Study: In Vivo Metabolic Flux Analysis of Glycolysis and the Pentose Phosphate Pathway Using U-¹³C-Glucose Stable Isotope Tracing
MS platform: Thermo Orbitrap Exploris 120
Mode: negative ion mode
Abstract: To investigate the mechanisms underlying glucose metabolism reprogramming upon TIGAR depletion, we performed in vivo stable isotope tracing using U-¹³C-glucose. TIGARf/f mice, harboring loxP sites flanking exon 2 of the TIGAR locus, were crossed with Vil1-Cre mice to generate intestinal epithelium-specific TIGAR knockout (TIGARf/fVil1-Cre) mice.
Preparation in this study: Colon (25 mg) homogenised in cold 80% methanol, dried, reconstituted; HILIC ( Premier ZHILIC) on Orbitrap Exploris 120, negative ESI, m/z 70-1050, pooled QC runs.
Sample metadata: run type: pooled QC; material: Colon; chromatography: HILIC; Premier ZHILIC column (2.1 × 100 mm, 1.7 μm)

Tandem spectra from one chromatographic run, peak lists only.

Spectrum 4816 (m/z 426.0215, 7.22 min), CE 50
TOP [over 70%]: 202.079	203.087
HIGH [30 to 70%]: 201.071
MID [10 to 30%]: 78.959
LOW [up to 10%]: 158.925	200.892	351.283

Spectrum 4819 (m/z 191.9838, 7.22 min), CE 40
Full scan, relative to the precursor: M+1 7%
TOP [over 70%]: 59.014
MID [10 to 30%]: 132.970	176.961
LOW [up to 10%]: 88.981	184.780	191.984

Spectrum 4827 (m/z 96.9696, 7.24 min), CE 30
TOP [over 70%]: 78.959
HIGH [30 to 70%]: 96.970

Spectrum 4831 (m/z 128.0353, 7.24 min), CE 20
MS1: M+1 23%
TOP [over 70%]: 128.035
LOW [up to 10%]: 53.556	79.678	116.100

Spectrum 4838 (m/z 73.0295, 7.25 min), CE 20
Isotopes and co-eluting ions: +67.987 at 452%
TOP [over 70%]: 54.401	62.760

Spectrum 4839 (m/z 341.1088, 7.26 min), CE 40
TOP [over 70%]: 202.079	203.087
HIGH [30 to 70%]: 201.071
MID [10 to 30%]: 240.871
LOW [up to 10%]: 116.929	202.056	305.785	323.794

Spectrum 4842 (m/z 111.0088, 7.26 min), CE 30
TOP [over 70%]: 111.010
HIGH [30 to 70%]: 67.019

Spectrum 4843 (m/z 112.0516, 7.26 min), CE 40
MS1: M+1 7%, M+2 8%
TOP [over 70%]: 97.931
MID [10 to 30%]: 66.780	68.009	85.261

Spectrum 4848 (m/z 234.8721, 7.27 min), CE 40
TOP [over 70%]: 59.014
MID [10 to 30%]: 234.872
LOW [up to 10%]: 87.983	131.973	156.895	175.962	190.986	201.072	202.079	203.087

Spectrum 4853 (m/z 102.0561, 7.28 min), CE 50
TOP [over 70%]: 53.501	94.330	102.056

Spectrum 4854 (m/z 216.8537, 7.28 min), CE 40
TOP [over 70%]: 116.929	199.852	216.854
HIGH [30 to 70%]: 59.014
MID [10 to 30%]: 174.993	202.079	203.087
LOW [up to 10%]: 99.926	201.071

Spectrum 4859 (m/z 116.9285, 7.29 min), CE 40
TOP [over 70%]: 100.926
MID [10 to 30%]: 90.010
LOW [up to 10%]: 66.010	74.025	99.927	101.934	116.929

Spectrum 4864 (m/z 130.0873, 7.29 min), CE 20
TOP [over 70%]: 130.087
LOW [up to 10%]: 64.766	88.337	97.551	99.749	112.678

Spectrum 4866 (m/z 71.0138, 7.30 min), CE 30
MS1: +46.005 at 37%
TOP [over 70%]: 71.014
MID [10 to 30%]: 63.255

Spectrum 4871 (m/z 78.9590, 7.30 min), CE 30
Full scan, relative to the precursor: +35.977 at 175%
TOP [over 70%]: 78.959
LOW [up to 10%]: 52.746	63.860	74.237	75.369

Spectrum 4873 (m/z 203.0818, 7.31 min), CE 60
TOP [over 70%]: 59.014	201.072
LOW [up to 10%]: 130.965	131.963	153.948	156.048	160.892

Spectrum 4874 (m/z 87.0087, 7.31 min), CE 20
TOP [over 70%]: 87.009
HIGH [30 to 70%]: 72.898

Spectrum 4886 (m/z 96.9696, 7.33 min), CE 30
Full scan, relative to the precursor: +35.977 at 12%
TOP [over 70%]: 78.959
HIGH [30 to 70%]: 96.970

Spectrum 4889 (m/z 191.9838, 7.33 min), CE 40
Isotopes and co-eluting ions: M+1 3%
TOP [over 70%]: 59.014
MID [10 to 30%]: 132.971
LOW [up to 10%]: 88.981	176.961

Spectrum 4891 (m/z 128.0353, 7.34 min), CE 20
TOP [over 70%]: 128.035
LOW [up to 10%]: 71.446	109.837	110.057

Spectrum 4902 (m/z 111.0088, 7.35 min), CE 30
TOP [over 70%]: 111.009
MID [10 to 30%]: 83.014

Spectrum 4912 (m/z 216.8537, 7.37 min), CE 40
TOP [over 70%]: 116.929	199.851
HIGH [30 to 70%]: 59.014	216.854
MID [10 to 30%]: 174.993	201.072	202.079	203.087
LOW [up to 10%]: 99.926	132.982

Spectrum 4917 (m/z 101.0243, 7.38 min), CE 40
TOP [over 70%]: 100.946
HIGH [30 to 70%]: 101.061
MID [10 to 30%]: 100.927

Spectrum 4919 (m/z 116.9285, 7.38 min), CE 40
TOP [over 70%]: 100.926
MID [10 to 30%]: 90.010
LOW [up to 10%]: 66.010	96.953	101.924	114.059

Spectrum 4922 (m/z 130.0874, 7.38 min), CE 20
TOP [over 70%]: 130.087
LOW [up to 10%]: 56.083

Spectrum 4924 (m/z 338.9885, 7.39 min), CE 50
TOP [over 70%]: 202.079	203.087
HIGH [30 to 70%]: 183.012	201.071
MID [10 to 30%]: 78.959
LOW [up to 10%]: 96.970	321.792

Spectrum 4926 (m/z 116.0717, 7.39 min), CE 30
TOP [over 70%]: 99.926
HIGH [30 to 70%]: 116.072

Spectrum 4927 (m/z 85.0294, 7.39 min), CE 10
TOP [over 70%]: 85.030
MID [10 to 30%]: 53.937

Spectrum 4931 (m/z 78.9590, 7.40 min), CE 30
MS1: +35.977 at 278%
TOP [over 70%]: 78.959
MID [10 to 30%]: 78.919

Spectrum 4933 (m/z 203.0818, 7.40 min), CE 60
TOP [over 70%]: 59.014
HIGH [30 to 70%]: 201.072
LOW [up to 10%]: 77.096	130.966	134.034	160.893

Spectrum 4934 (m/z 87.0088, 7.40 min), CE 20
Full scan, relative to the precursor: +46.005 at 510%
TOP [over 70%]: 87.009
MID [10 to 30%]: 55.927

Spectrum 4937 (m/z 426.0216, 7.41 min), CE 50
TOP [over 70%]: 202.079	203.087
HIGH [30 to 70%]: 201.072
MID [10 to 30%]: 78.959
LOW [up to 10%]: 134.048	197.787	201.018	201.987	426.020

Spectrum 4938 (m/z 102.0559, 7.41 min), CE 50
TOP [over 70%]: 56.353	100.194	102.056

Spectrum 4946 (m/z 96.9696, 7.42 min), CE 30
TOP [over 70%]: 78.959	96.970
LOW [up to 10%]: 55.072

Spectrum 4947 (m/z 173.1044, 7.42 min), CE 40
TOP [over 70%]: 154.947
MID [10 to 30%]: 131.083
LOW [up to 10%]: 62.932	76.970	79.081

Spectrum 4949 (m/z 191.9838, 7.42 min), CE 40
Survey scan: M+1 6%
TOP [over 70%]: 59.014
MID [10 to 30%]: 132.970	176.961
LOW [up to 10%]: 59.622	64.508	66.578	85.480	107.335	108.245	156.280

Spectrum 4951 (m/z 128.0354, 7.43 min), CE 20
TOP [over 70%]: 128.035
LOW [up to 10%]: 51.656	56.599	72.032	80.798	96.752	97.592

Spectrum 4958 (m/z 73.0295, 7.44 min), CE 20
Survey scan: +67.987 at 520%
TOP [over 70%]: 64.006

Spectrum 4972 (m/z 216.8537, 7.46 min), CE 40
TOP [over 70%]: 116.929	199.851
HIGH [30 to 70%]: 59.014	216.854
MID [10 to 30%]: 174.993	202.079	203.087
LOW [up to 10%]: 99.926	199.876	201.071

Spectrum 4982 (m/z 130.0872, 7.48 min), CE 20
TOP [over 70%]: 130.087
LOW [up to 10%]: 53.393	53.550	75.424	97.305

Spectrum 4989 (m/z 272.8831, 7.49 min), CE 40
TOP [over 70%]: 116.929
HIGH [30 to 70%]: 201.071	202.079	203.087
MID [10 to 30%]: 272.884
LOW [up to 10%]: 54.064	113.898	168.929	230.930	236.866

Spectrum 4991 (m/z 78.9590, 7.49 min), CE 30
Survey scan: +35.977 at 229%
TOP [over 70%]: 78.959
LOW [up to 10%]: 60.764

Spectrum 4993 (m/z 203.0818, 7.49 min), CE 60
TOP [over 70%]: 59.014	201.071
LOW [up to 10%]: 66.929

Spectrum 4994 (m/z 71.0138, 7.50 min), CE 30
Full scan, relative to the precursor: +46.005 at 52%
TOP [over 70%]: 71.014
HIGH [30 to 70%]: 60.036

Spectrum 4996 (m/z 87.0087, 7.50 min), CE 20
TOP [over 70%]: 87.009
HIGH [30 to 70%]: 77.985

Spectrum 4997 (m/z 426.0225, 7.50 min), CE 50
TOP [over 70%]: 202.079	203.087
HIGH [30 to 70%]: 201.072
LOW [up to 10%]: 78.959	79.093	134.047	165.795

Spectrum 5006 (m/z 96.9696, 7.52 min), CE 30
TOP [over 70%]: 78.959
HIGH [30 to 70%]: 96.970

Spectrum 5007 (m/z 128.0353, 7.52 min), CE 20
TOP [over 70%]: 128.036
LOW [up to 10%]: 60.939	76.175	81.613	88.465

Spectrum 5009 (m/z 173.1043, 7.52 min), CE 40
TOP [over 70%]: 154.948
MID [10 to 30%]: 131.082
LOW [up to 10%]: 76.970

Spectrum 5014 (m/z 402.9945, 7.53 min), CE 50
TOP [over 70%]: 202.079	203.087
HIGH [30 to 70%]: 201.071
LOW [up to 10%]: 59.014	60.070	63.058	202.054	329.281	357.140	357.212

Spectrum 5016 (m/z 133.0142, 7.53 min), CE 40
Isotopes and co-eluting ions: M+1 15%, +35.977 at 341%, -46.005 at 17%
TOP [over 70%]: 115.004
HIGH [30 to 70%]: 71.014	133.015
MID [10 to 30%]: 72.993
LOW [up to 10%]: 59.014	86.945	89.025	115.921

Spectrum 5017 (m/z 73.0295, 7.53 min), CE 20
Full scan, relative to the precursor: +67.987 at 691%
TOP [over 70%]: 53.718

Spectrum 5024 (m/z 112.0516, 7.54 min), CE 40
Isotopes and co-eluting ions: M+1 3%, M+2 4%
TOP [over 70%]: 97.931
MID [10 to 30%]: 57.264	74.027

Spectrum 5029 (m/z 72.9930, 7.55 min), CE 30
TOP [over 70%]: 50.457	72.993

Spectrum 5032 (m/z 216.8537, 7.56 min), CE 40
TOP [over 70%]: 116.929	199.851
HIGH [30 to 70%]: 59.014	216.854
MID [10 to 30%]: 202.079	203.087
LOW [up to 10%]: 99.926	174.992	199.876	201.071

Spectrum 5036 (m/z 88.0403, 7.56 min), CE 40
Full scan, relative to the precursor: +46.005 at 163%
TOP [over 70%]: 88.040
LOW [up to 10%]: 53.209	68.891	78.683

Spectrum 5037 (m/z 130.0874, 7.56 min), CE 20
TOP [over 70%]: 130.088
LOW [up to 10%]: 50.014	108.019

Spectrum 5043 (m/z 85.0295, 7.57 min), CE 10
TOP [over 70%]: 84.991	85.004
HIGH [30 to 70%]: 84.951
MID [10 to 30%]: 85.030

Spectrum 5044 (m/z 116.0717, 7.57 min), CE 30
TOP [over 70%]: 99.926
HIGH [30 to 70%]: 116.072

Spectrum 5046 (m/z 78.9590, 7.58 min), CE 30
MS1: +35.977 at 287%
TOP [over 70%]: 78.959
MID [10 to 30%]: 78.919	79.018

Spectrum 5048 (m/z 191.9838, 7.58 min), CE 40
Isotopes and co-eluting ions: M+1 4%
TOP [over 70%]: 59.014
MID [10 to 30%]: 132.970	176.961
LOW [up to 10%]: 90.960

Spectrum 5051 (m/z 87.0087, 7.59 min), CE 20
TOP [over 70%]: 87.009
HIGH [30 to 70%]: 52.278

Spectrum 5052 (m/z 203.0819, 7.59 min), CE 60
TOP [over 70%]: 59.014	201.071
LOW [up to 10%]: 86.063	148.038	148.968

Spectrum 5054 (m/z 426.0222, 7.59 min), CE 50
TOP [over 70%]: 202.079	203.086
HIGH [30 to 70%]: 201.071
MID [10 to 30%]: 78.959
LOW [up to 10%]: 123.145	134.047	158.925	310.804

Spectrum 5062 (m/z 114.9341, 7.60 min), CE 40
TOP [over 70%]: 114.934
MID [10 to 30%]: 97.931
LOW [up to 10%]: 84.939	99.926

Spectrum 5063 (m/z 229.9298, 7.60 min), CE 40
TOP [over 70%]: 202.079	203.087
HIGH [30 to 70%]: 201.071
LOW [up to 10%]: 63.914

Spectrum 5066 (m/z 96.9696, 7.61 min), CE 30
TOP [over 70%]: 78.959
HIGH [30 to 70%]: 96.970
LOW [up to 10%]: 58.029

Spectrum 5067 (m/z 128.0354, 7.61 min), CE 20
TOP [over 70%]: 128.035
LOW [up to 10%]: 51.662	55.255	78.022	86.293	86.778	87.714	111.207	122.266

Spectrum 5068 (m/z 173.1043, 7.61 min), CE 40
TOP [over 70%]: 154.947
MID [10 to 30%]: 131.083
LOW [up to 10%]: 61.959	76.970

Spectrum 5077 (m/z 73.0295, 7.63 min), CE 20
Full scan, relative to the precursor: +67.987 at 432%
TOP [over 70%]: 66.465	69.128

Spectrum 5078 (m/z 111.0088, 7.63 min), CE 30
TOP [over 70%]: 111.010
HIGH [30 to 70%]: 83.014

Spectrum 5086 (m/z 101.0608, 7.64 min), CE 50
TOP [over 70%]: 101.061
MID [10 to 30%]: 96.571
LOW [up to 10%]: 55.237

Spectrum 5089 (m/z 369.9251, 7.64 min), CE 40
TOP [over 70%]: 59.014	202.079	203.087
HIGH [30 to 70%]: 201.072
MID [10 to 30%]: 193.963	235.974
LOW [up to 10%]: 95.984	123.067	191.985	321.878

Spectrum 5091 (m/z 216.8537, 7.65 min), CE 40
TOP [over 70%]: 116.929	199.851
HIGH [30 to 70%]: 59.014	216.854
MID [10 to 30%]: 202.079	203.087
LOW [up to 10%]: 99.926	174.993	201.071

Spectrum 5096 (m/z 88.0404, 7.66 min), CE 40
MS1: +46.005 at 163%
TOP [over 70%]: 88.040
LOW [up to 10%]: 62.504	75.689

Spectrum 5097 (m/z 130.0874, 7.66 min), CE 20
TOP [over 70%]: 130.087
LOW [up to 10%]: 120.026	120.069

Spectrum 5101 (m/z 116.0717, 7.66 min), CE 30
TOP [over 70%]: 99.926
MID [10 to 30%]: 116.072

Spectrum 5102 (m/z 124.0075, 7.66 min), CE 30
TOP [over 70%]: 124.007
HIGH [30 to 70%]: 79.957

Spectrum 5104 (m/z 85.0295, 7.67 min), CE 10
TOP [over 70%]: 84.991	85.004
HIGH [30 to 70%]: 84.951
MID [10 to 30%]: 85.029

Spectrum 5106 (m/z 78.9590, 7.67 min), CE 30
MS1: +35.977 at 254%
TOP [over 70%]: 78.959
MID [10 to 30%]: 78.919

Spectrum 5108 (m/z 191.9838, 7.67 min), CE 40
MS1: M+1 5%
TOP [over 70%]: 59.014
MID [10 to 30%]: 132.971	176.961
LOW [up to 10%]: 81.968	105.909

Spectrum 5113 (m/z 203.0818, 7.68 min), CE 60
TOP [over 70%]: 59.014
HIGH [30 to 70%]: 201.071

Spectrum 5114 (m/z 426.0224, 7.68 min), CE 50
TOP [over 70%]: 202.079	203.087
HIGH [30 to 70%]: 201.072
LOW [up to 10%]: 78.959	134.047

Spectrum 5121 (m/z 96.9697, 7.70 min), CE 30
TOP [over 70%]: 78.959
HIGH [30 to 70%]: 96.970
LOW [up to 10%]: 65.082

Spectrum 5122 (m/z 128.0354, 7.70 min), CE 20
TOP [over 70%]: 128.035
LOW [up to 10%]: 70.030	91.949

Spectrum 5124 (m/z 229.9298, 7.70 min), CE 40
TOP [over 70%]: 202.079	203.087
HIGH [30 to 70%]: 201.071
LOW [up to 10%]: 58.030	79.966	160.994

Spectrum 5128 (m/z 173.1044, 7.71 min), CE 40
TOP [over 70%]: 154.948
MID [10 to 30%]: 131.083
LOW [up to 10%]: 68.028	75.054	76.970

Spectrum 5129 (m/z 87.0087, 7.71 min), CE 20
TOP [over 70%]: 87.009
HIGH [30 to 70%]: 75.632

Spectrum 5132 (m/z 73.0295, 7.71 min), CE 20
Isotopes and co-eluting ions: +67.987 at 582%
TOP [over 70%]: 72.057

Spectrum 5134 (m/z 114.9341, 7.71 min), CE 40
TOP [over 70%]: 114.934
MID [10 to 30%]: 97.931
LOW [up to 10%]: 67.938	84.939	99.926

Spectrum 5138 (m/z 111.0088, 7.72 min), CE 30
TOP [over 70%]: 111.010
HIGH [30 to 70%]: 65.887

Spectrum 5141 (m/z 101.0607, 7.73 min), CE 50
TOP [over 70%]: 101.061
MID [10 to 30%]: 57.128
LOW [up to 10%]: 60.742

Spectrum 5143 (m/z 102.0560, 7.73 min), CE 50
TOP [over 70%]: 70.947	77.884	102.056
HIGH [30 to 70%]: 64.965

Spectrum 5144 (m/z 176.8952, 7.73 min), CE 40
TOP [over 70%]: 176.895
MID [10 to 30%]: 59.014	76.970	159.893

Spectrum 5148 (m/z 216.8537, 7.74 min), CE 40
TOP [over 70%]: 116.929	199.851
HIGH [30 to 70%]: 59.014	216.854
MID [10 to 30%]: 202.079	203.087
LOW [up to 10%]: 99.926	174.993	201.071

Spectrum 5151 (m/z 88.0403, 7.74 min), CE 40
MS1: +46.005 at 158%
TOP [over 70%]: 88.040
LOW [up to 10%]: 53.129

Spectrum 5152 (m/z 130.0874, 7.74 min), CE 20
TOP [over 70%]: 130.087
LOW [up to 10%]: 58.560	59.766

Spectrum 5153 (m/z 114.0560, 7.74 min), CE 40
TOP [over 70%]: 97.931	114.056
MID [10 to 30%]: 82.038	86.279

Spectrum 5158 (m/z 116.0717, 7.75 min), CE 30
TOP [over 70%]: 99.926
MID [10 to 30%]: 116.072
LOW [up to 10%]: 83.061

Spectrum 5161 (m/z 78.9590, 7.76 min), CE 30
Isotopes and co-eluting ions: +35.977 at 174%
TOP [over 70%]: 78.959
LOW [up to 10%]: 50.866

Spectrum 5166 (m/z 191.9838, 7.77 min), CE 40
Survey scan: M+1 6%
TOP [over 70%]: 59.014
MID [10 to 30%]: 132.971
LOW [up to 10%]: 109.666	176.961

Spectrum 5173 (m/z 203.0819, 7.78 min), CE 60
TOP [over 70%]: 59.014	201.071
LOW [up to 10%]: 105.920	172.063

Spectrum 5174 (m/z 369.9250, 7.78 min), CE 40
TOP [over 70%]: 59.014	202.079	203.087
HIGH [30 to 70%]: 201.072
MID [10 to 30%]: 193.963	235.973
LOW [up to 10%]: 120.118	134.950	191.983	327.916

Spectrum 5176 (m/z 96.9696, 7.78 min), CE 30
TOP [over 70%]: 78.959
HIGH [30 to 70%]: 96.970

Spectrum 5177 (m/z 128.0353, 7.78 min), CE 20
TOP [over 70%]: 128.036
LOW [up to 10%]: 52.862	56.751	70.573	90.517	92.418

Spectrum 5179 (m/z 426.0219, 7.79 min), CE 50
TOP [over 70%]: 202.079	203.087
HIGH [30 to 70%]: 201.071
LOW [up to 10%]: 78.959	157.051	201.094	203.052	215.175

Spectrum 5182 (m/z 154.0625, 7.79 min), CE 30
TOP [over 70%]: 154.063
HIGH [30 to 70%]: 93.990	112.052	125.149

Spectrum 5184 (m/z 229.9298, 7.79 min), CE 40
TOP [over 70%]: 202.079	203.087
HIGH [30 to 70%]: 201.072
LOW [up to 10%]: 180.157

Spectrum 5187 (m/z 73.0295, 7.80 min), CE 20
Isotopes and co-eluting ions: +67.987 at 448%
TOP [over 70%]: 53.082	62.292

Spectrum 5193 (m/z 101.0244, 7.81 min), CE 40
TOP [over 70%]: 73.891

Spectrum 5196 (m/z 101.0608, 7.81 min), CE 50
TOP [over 70%]: 101.061
MID [10 to 30%]: 59.058

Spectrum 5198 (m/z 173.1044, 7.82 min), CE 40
TOP [over 70%]: 154.947
MID [10 to 30%]: 131.083
LOW [up to 10%]: 76.970	118.147

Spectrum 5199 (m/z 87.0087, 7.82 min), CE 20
TOP [over 70%]: 51.499	54.081	61.342

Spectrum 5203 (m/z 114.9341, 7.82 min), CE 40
TOP [over 70%]: 114.934
MID [10 to 30%]: 97.931
LOW [up to 10%]: 60.048	71.014	74.059	84.939	99.926

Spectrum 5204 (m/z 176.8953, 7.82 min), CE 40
TOP [over 70%]: 176.895
MID [10 to 30%]: 59.014	76.970	98.912	132.970	159.893	159.951

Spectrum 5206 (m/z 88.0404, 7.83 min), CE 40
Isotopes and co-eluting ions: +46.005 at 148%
TOP [over 70%]: 88.040
LOW [up to 10%]: 58.928	60.768	81.117

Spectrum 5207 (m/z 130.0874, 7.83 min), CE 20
TOP [over 70%]: 130.087
LOW [up to 10%]: 74.955	92.197	103.715

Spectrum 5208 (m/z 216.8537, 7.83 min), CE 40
TOP [over 70%]: 116.929	199.851	216.854
HIGH [30 to 70%]: 59.014
MID [10 to 30%]: 202.079	203.087
LOW [up to 10%]: 99.926	174.993	201.071
